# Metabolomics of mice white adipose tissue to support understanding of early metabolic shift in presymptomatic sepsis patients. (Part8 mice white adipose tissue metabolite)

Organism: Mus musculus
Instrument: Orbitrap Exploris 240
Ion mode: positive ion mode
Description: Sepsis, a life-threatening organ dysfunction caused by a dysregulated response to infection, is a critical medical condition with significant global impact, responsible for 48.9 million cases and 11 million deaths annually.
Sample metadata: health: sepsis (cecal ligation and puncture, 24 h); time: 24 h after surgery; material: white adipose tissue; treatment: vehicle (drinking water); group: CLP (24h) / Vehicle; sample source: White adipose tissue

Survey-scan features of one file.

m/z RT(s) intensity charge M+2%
122.071 113 3.2e5 - -
101.060 113 7.2e4 - -
256.275 113 7.2e5 - -
167.091 113 4.0e5 - -
140.143 113 3.7e5 - -
104.107 113 3.4e5 - -
282.290 113 1.6e5 - -
173.165 113 1.6e5 - -
159.013 113 1.3e5 - -
395.411 113 1.3e5 - -
484.828 113 9.2e4 - -
205.118 114 1.6e5 - -
462.825 114 1.5e5 - -
267.137 114 1.3e5 - -
431.818 114 9.1e4 1 20
274.187 115 1.3e5 - -
134.081 115 7.8e4 - -
251.143 115 7.4e4 - -
114.091 116 3.1e5 1 -
131.118 116 2.3e5 - -
216.098 116 1.5e5 - -
119.959 116 1.4e5 - -
130.050 116 5.8e5 1 -
116.071 116 5.7e5 1 -
84.044 116 3.8e5 - -
176.103 116 8.0e4 - -
76.039 117 1.7e5 - -
145.050 118 3.2e5 - -
180.087 118 3.1e5 - -
132.958 118 3.1e5 - -
85.028 118 1.5e5 - -
163.060 118 1.1e5 - -
233.042 118 7.8e4 - -
150.969 118 1.7e5 - -
127.039 118 7.6e4 - -
212.139 120 8.1e4 - -
88.076 121 2.4e5 1 -
282.883 121 9.5e4 - -
212.103 121 8.2e4 - -
84.081 121 7.1e4 - -
205.101 121 7.0e4 - -
231.170 121 1.5e5 - -
281.899 122 7.3e4 - -
113.060 123 1.9e5 - -
104.963 123 7.8e4 - -
318.792 123 7.0e4 - -
189.087 124 1.3e5 - -
172.060 124 7.2e4 - -
189.073 125 2.6e5 1 -
115.050 125 9.7e4 - -
89.964 126 6.8e5 - -
190.964 126 5.6e5 1 6
308.899 126 1.9e5 1 9
162.969 126 1.5e5 - -
307.915 126 9.2e4 - -
133.061 126 7.2e4 - -
144.958 127 1.2e5 - -
176.984 129 3.7e5 - -
246.145 129 1.4e5 - -
161.131 129 1.1e5 - -
104.107 131 2.1e5 - -
189.123 131 8.3e4 - -
219.134 132 8.1e4 - -
159.969 134 7.8e4 - -
88.076 135 2.5e5 - -
141.959 135 1.7e5 - -
256.082 135 9.9e4 - -
185.185 135 9.1e4 - -
88.076 137 2.4e5 - -
158.118 138 1.8e5 1 -
186.112 138 1.2e5 - -
400.800 138 7.0e4 - -
133.032 141 3.6e5 1 4
104.053 141 2.5e5 - -
89.964 141 7.3e5 - -
137.970 141 7.8e4 - -
85.028 145 1.9e5 - -
257.247 146 1.9e5 - -
462.825 146 1.6e5 1 25
282.883 146 1.4e5 - -
79.956 146 1.3e5 - -
69.045 146 4.0e5 - -
88.076 146 3.1e5 - -
215.093 146 9.0e4 - -
73.969 147 3.8e5 - -
104.107 147 1.6e5 - -
158.962 147 1.2e5 - -
246.862 147 1.0e5 - -
381.800 147 7.8e4 - -
205.121 148 6.8e5 - -
75.969 148 8.1e4 - -
134.961 148 7.9e4 - -
431.818 148 7.0e4 - -
144.102 148 1.7e5 - -
141.066 148 1.1e5 - -
113.035 150 9.1e4 - -
73.969 151 3.5e5 - -
192.159 151 8.3e4 - -
137.027 152 7.9e4 - -
102.055 156 1.0e5 - -
84.044 158 7.4e5 1 -
229.975 158 8.0e4 - -
245.077 159 7.1e4 - -
86.096 160 2.5e5 1 -
114.055 160 2.1e5 1 -
172.097 161 4.1e5 1 -
116.071 161 2.4e5 1 -
229.155 165 2.8e5 1 -
88.076 165 2.4e5 - -
124.039 169 2.3e5 1 -
146.092 170 5.1e5 1 -
187.058 172 1.6e5 - -
133.050 172 1.5e5 - -
150.076 172 1.2e5 - -
192.159 176 1.2e5 - -
166.086 181 9.1e4 - -
135.969 181 4.4e5 - -
247.129 183 7.5e4 - -
189.123 185 1.2e5 - -
186.076 187 4.7e5 1 -
236.113 187 2.9e5 1 -
138.055 187 2.3e5 1 -
168.065 187 2.1e5 1 -
258.095 187 2.0e5 1 -
126.055 187 7.3e4 - -
212.113 191 1.7e5 - -
163.060 191 1.2e5 - -
217.068 191 7.8e4 - -
164.948 194 6.8e4 - -
112.050 197 2.4e5 - -
203.139 197 9.9e4 - -
139.050 200 6.5e5 1 -
487.178 200 4.4e5 1 -
266.075 200 1.4e5 - -
275.160 207 8.6e4 - -
90.948 208 8.1e4 - -
484.828 209 1.3e5 - -
135.969 211 4.3e5 - -
96.982 212 6.9e4 - -
467.801 212 6.9e4 - -
264.873 213 3.4e5 - -
107.070 214 2.5e5 1 -
89.060 214 1.7e5 - -
137.970 215 7.9e4 - -
136.953 215 7.4e4 - -
263.889 217 3.1e5 1 19
134.961 220 9.1e4 - -
136.062 221 3.8e5 1 -
318.792 222 8.0e4 - -
87.044 227 1.0e5 - -
89.964 228 8.2e5 - -
177.956 229 1.6e5 - -
132.102 230 8.1e5 1 -
86.096 230 7.5e5 1 -
116.107 231 6.1e5 1 -
132.066 231 1.1e5 - -
114.055 232 3.1e5 - -
218.139 235 5.7e5 1 -
313.310 235 1.9e5 - -
281.899 237 1.0e5 - -
97.162 241 3.8e5 - -
359.041 241 9.3e4 - -
242.089 242 7.3e5 1 10
477.391 242 3.0e5 - -
478.398 242 1.9e5 1 -
337.241 242 1.6e5 1 23
383.247 242 1.6e5 1 -
382.239 242 1.2e5 - -
532.318 242 1.2e5 2 -
618.548 242 1.2e5 1 -
164.147 242 1.1e5 - -
287.087 242 1.0e5 - -
531.815 242 1.0e5 1 -
360.025 242 8.9e4 - -
143.162 242 8.0e4 - -
813.624 242 7.8e4 1 -
189.123 242 6.9e4 - -
476.385 243 1.4e5 - -
241.083 243 1.2e5 - -
140.152 244 3.3e5 - -
94.147 244 1.8e5 - -
150.055 247 4.2e5 1 -
168.066 247 4.1e5 - -
88.076 247 2.3e5 - -
322.077 249 9.0e4 - -
232.027 251 1.7e5 1 -
252.144 253 1.2e5 - -
69.045 255 5.1e5 - -
94.065 256 1.1e5 - -
79.956 256 1.0e5 - -
162.956 256 3.4e5 - -
176.972 256 2.7e5 - -
484.828 256 1.6e5 1 -
90.971 256 1.4e5 - -
163.940 256 1.3e5 - -
462.825 256 1.3e5 1 -
470.811 256 9.9e4 - -
467.801 256 9.9e4 - -
252.897 256 9.3e4 - -
485.811 256 9.2e4 - -
363.790 256 7.9e4 - -
431.818 256 7.1e4 - -
381.800 256 7.0e4 - -
118.966 257 2.3e5 - -
239.113 257 8.8e4 - -
256.139 257 7.5e4 - -
254.139 258 1.8e5 - -
215.994 258 1.8e5 - -
295.891 258 8.3e4 - -
103.050 258 8.1e4 - -
132.958 258 3.0e5 - -
90.055 258 1.9e5 - -
295.066 259 6.9e5 - -
175.002 259 2.8e5 - -
148.977 259 2.2e5 - -
84.044 259 2.0e5 - -
236.971 259 1.3e5 - -
132.065 259 7.4e4 - -
335.006 260 7.4e5 1 41
88.076 260 2.7e5 1 -
225.126 260 1.5e5 - -
246.134 261 1.3e5 - -
121.954 261 7.9e4 - -
215.994 262 2.1e5 - -
217.992 262 8.1e4 - -
181.026 263 4.8e5 - -
198.053 263 8.5e4 - -
119.070 263 7.0e4 - -
167.091 264 8.0e5 1 -
152.107 264 6.1e5 1 -
189.073 264 5.5e5 1 -
146.118 264 5.2e5 1 -
75.044 264 1.1e5 - -
139.050 265 5.2e5 - -
121.040 265 3.0e5 - -
206.048 265 1.3e5 - -
83.060 265 1.1e5 - -
226.082 265 3.6e5 - -
228.098 265 3.2e5 - -
250.080 265 1.7e5 - -
204.123 265 1.2e5 - -
403.230 265 1.2e5 - -
264.101 265 8.1e4 - -
200.128 265 7.0e4 - -
136.076 266 4.1e5 - -
123.044 266 1.2e5 - -
219.134 266 1.2e5 - -
282.006 266 1.0e5 - -
147.044 266 9.8e4 - -
88.076 268 2.6e5 - -
288.203 268 1.6e5 - -
338.182 268 1.4e5 - -
219.080 268 9.1e4 - -
133.050 268 7.3e4 - -
202.119 269 1.5e5 - -
231.084 269 1.4e5 - -
239.248 269 1.0e5 - -
176.128 269 8.2e4 - -
484.828 269 7.3e4 - -
258.108 270 5.3e5 - -
126.066 270 4.2e5 - -
221.095 270 1.7e5 - -
239.112 270 1.1e5 - -
236.113 271 8.2e5 1 -
186.076 271 5.0e5 - -
74.060 271 4.0e5 - -
258.095 271 2.6e5 - -
126.055 271 1.7e5 - -
261.094 271 1.6e5 - -
138.055 271 1.0e5 - -
168.065 271 8.9e4 - -
73.969 272 2.5e5 - -
450.238 272 1.8e5 - -
102.091 272 1.6e5 - -
204.979 273 2.9e5 - -
213.123 273 2.8e5 1 -
87.044 273 2.2e5 - -
322.915 273 1.4e5 - -
127.036 273 1.4e5 - -
306.155 273 1.3e5 - -
204.134 274 3.4e5 - -
85.028 274 1.2e5 - -
88.076 275 2.9e5 - -
175.023 275 2.9e5 - -
252.965 275 1.6e5 - -
154.025 275 1.1e5 - -
247.129 275 9.0e4 - -
102.128 275 8.9e4 - -
187.108 275 7.2e4 - -
398.166 275 8.1e5 1 -
420.148 275 5.2e5 1 -
84.044 275 2.0e5 - -
415.193 275 1.9e5 - -
260.160 276 1.2e5 - -
175.108 277 1.4e5 - -
136.062 277 1.2e5 - -
104.071 277 9.9e4 - -
114.091 278 3.5e5 - -
283.033 278 2.6e5 - -
154.123 278 2.1e5 - -
345.002 278 2.0e5 1 -
444.926 278 1.6e5 - -
133.050 278 1.6e5 - -
118.123 278 1.4e5 - -
96.081 278 1.0e5 - -
172.146 278 9.8e4 - -
233.149 278 9.4e4 - -
116.071 278 2.4e5 - -
215.103 279 3.7e5 - -
120.066 279 1.1e5 - -
221.096 279 7.7e4 - -
172.119 280 1.1e5 - -
338.182 280 6.5e5 1 -
259.104 280 1.4e5 - -
196.181 281 4.5e5 - -
338.075 281 3.9e5 - -
86.060 281 2.6e5 - -
210.112 281 2.0e5 1 -
247.129 281 1.1e5 - -
260.160 282 2.4e5 - -
204.134 282 1.9e5 - -
96.044 282 1.8e5 - -
204.087 283 1.0e5 - -
252.123 283 1.9e5 1 -
124.053 284 3.5e5 - -
307.025 285 7.4e5 - -
309.023 285 3.7e5 - -
202.004 285 2.3e5 - -
250.144 285 1.8e5 1 -
204.002 285 1.1e5 - -
79.042 285 8.2e4 - -
145.050 285 1.2e5 - -
233.150 286 2.5e5 - -
241.155 286 1.9e5 - -
294.181 286 1.2e5 - -
172.170 286 8.1e4 - -
215.139 286 7.8e4 - -
267.134 287 1.9e5 - -
198.209 287 1.2e5 - -
431.819 287 8.0e4 - -
230.175 287 8.0e4 - -
166.072 288 5.4e5 - -
159.065 288 1.2e5 - -
89.071 289 8.3e4 - -
126.066 289 2.6e5 - -
97.028 289 2.6e5 - -
227.032 289 1.1e5 - -
217.068 289 9.8e4 - -
229.155 290 5.8e5 1 -
236.128 290 3.6e5 1 -
245.161 290 1.9e5 - -
288.203 291 1.0e5 - -
156.138 292 3.8e5 - -
386.113 292 2.8e5 - -
150.969 294 4.9e5 - -
212.206 294 1.7e5 2 -
177.076 294 8.2e4 - -
172.133 294 3.8e5 - -
196.097 294 1.9e5 - -
435.202 295 6.0e5 - -
154.050 296 3.8e5 - -
89.964 296 3.2e5 - -
251.064 296 2.0e5 - -
165.041 296 1.4e5 - -
113.035 296 9.8e4 - -
261.144 296 9.2e4 - -
150.969 297 5.3e5 - -
238.144 297 3.0e5 - -
175.048 297 2.0e5 - -
168.066 297 1.2e5 - -
278.125 297 8.6e4 - -
484.828 297 7.2e4 - -
262.165 298 1.4e5 - -
117.055 298 1.3e5 - -
178.123 299 1.3e5 1 -
406.698 299 3.0e5 2 -
478.108 300 4.1e5 - -
385.129 300 1.6e5 - -
131.070 300 1.5e5 - -
154.086 300 8.0e4 - -
86.096 301 3.5e5 - -
246.206 301 2.0e5 - -
114.091 301 3.1e5 - -
97.076 301 2.5e5 - -
147.047 301 8.6e4 - -
113.060 302 2.3e5 1 -
247.111 302 2.0e5 - -
431.141 302 1.5e5 - -
257.113 303 1.1e5 - -
114.066 303 8.1e4 - -
153.066 304 7.3e5 - -
138.043 304 4.8e5 - -
599.090 304 4.7e5 - -
369.013 304 3.7e5 - -
313.125 304 2.9e5 - -
310.176 304 2.6e5 1 -
261.144 304 2.4e5 - -
322.187 304 2.4e5 - -
601.089 304 2.2e5 - -
274.201 304 1.2e5 - -
